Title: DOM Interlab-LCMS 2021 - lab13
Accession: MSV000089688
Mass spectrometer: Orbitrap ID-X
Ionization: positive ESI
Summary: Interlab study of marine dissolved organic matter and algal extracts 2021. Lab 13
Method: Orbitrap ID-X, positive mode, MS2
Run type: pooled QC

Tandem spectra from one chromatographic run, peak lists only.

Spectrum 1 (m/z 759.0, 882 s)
| m/e | Intensity |
| :-: | :-: |
| 114.2 | 1869 |
| 167.2 | 1969 |
| 173.5 | 3733 |
| 173.5 | 1824 |
| 225.3 | 1781 |
| 239.3 | 3250 |
| 299.4 | 10000 |
| 300.4 | 4702 |
| 301.4 | 2617 |
| 355.4 | 1927 |
| 359.4 | 3008 |
| 360.4 | 2223 |
| 361.4 | 1556 |
| 415.4 | 1593 |
| 430.5 | 2095 |
| 503.6 | 1526 |
| 504.6 | 1764 |
| 505.6 | 2115 |

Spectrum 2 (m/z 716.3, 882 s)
| m/e | Intensity |
| :-: | :-: |
| 83.1 | 384 |
| 89.1 | 1537 |
| 98.8 | 347 |
| 99.3 | 331 |
| 106.3 | 364 |
| 120.2 | 2086 |
| 133.2 | 1321 |
| 159.6 | 364 |
| 173.5 | 4788 |
| 242.5 | 463 |
| 270.4 | 348 |
| 280.7 | 390 |
| 387.7 | 10000 |
| 388.7 | 2539 |
| 503.8 | 1414 |
| 698.3 | 2340 |
| 699.3 | 2286 |
| 716.3 | 462 |

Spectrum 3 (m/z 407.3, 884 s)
| m/e | Intensity |
| :-: | :-: |
| 68.6 | 446 |
| 69.6 | 435 |
| 87.1 | 509 |
| 89.1 | 1248 |
| 130.1 | 570 |
| 133.2 | 703 |
| 146.8 | 493 |
| 146.9 | 601 |
| 173.5 | 1348 |
| 195.3 | 712 |
| 199.9 | 443 |
| 205.3 | 433 |
| 258.7 | 460 |
| 259.8 | 473 |
| 312.1 | 492 |
| 324.7 | 524 |
| 325.7 | 451 |
| 407.3 | 10000 |

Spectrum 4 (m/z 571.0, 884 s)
| m/e | Intensity |
| :-: | :-: |
| 87.1 | 339 |
| 89.1 | 10000 |
| 90.2 | 447 |
| 130.2 | 969 |
| 133.2 | 7817 |
| 134.2 | 375 |
| 173.5 | 351 |
| 173.5 | 1528 |
| 177.3 | 2328 |
| 221.4 | 303 |
| 283.5 | 485 |
| 327.5 | 534 |
| 371.6 | 7490 |
| 372.6 | 1277 |
| 554.0 | 657 |
| 571.0 | 2505 |

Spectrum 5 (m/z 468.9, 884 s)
| m/e | Intensity |
| :-: | :-: |
| 89.1 | 7720 |
| 90.2 | 392 |
| 130.2 | 301 |
| 133.2 | 5332 |
| 134.2 | 368 |
| 177.3 | 1531 |
| 195.3 | 435 |
| 239.4 | 1065 |
| 283.5 | 10000 |
| 284.5 | 1531 |
| 451.8 | 1171 |
| 452.8 | 435 |
| 468.9 | 775 |

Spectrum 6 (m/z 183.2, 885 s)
| m/e | Intensity |
| :-: | :-: |
| 60.0 | 1676 |
| 101.1 | 549 |
| 101.2 | 413 |
| 114.1 | 906 |
| 119.1 | 3113 |
| 142.1 | 10000 |
| 155.1 | 1065 |
| 173.5 | 1229 |
| 183.2 | 302 |
| 183.2 | 790 |
| 183.4 | 773 |

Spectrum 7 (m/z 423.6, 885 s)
| m/e | Intensity |
| :-: | :-: |
| 66.1 | 682 |
| 81.7 | 548 |
| 89.1 | 3188 |
| 95.2 | 706 |
| 103.4 | 692 |
| 126.7 | 629 |
| 133.2 | 2301 |
| 173.5 | 1412 |
| 173.5 | 8726 |
| 195.3 | 1109 |
| 204.4 | 630 |
| 228.9 | 700 |
| 239.4 | 4956 |
| 337.9 | 616 |
| 383.6 | 711 |
| 392.1 | 709 |
| 423.6 | 10000 |
| 423.7 | 771 |

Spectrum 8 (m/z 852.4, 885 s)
| m/e | Intensity |
| :-: | :-: |
| 129.0 | 764 |
| 146.8 | 917 |
| 146.8 | 973 |
| 146.8 | 1661 |
| 146.9 | 1061 |
| 152.9 | 775 |
| 173.0 | 854 |
| 173.5 | 1169 |
| 256.5 | 810 |
| 261.6 | 1072 |
| 276.8 | 1053 |
| 343.6 | 933 |
| 345.0 | 919 |
| 414.6 | 837 |
| 716.2 | 1414 |
| 762.3 | 2078 |
| 763.3 | 1583 |
| 852.4 | 10000 |

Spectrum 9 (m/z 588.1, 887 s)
| m/e | Intensity |
| :-: | :-: |
| 87.5 | 2856 |
| 121.8 | 2362 |
| 146.8 | 4434 |
| 146.9 | 3403 |
| 156.4 | 2893 |
| 173.5 | 10000 |
| 185.0 | 2510 |
| 195.3 | 3511 |
| 210.7 | 2396 |
| 284.5 | 4419 |
| 297.6 | 4114 |
| 298.6 | 7446 |
| 336.1 | 2520 |
| 337.3 | 2485 |
| 416.0 | 2874 |
| 457.7 | 2954 |
| 542.8 | 3125 |
| 567.5 | 3799 |

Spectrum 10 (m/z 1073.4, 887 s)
| m/e | Intensity |
| :-: | :-: |
| 173.5 | 6226 |
| 223.3 | 1050 |
| 225.3 | 1881 |
| 285.3 | 3601 |
| 299.4 | 6499 |
| 300.4 | 1522 |
| 303.3 | 1035 |
| 355.4 | 10000 |
| 356.4 | 4412 |
| 359.4 | 5918 |
| 360.4 | 1633 |
| 371.5 | 3037 |
| 372.5 | 1317 |
| 373.4 | 1412 |
| 429.5 | 2820 |
| 430.5 | 1143 |
| 445.6 | 1440 |
| 446.6 | 1562 |

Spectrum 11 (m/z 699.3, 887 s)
| m/e | Intensity |
| :-: | :-: |
| 81.2 | 450 |
| 85.2 | 409 |
| 95.1 | 782 |
| 105.1 | 1451 |
| 109.2 | 730 |
| 123.2 | 1361 |
| 137.2 | 654 |
| 173.5 | 4958 |
| 179.3 | 580 |
| 202.5 | 461 |
| 310.4 | 428 |
| 335.6 | 9648 |
| 336.6 | 1964 |
| 353.6 | 10000 |
| 354.6 | 2067 |
| 425.8 | 855 |
| 699.3 | 2296 |
| 699.4 | 1490 |

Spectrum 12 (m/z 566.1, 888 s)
| m/e | Intensity |
| :-: | :-: |
| 281.6 | 3518 |
| 282.6 | 10000 |
| 283.6 | 2000 |
| 299.6 | 3838 |
| 300.6 | 784 |
| 309.6 | 3442 |
| 310.6 | 9614 |
| 311.6 | 2197 |
| 327.7 | 3550 |
| 328.7 | 962 |
| 566.1 | 6841 |
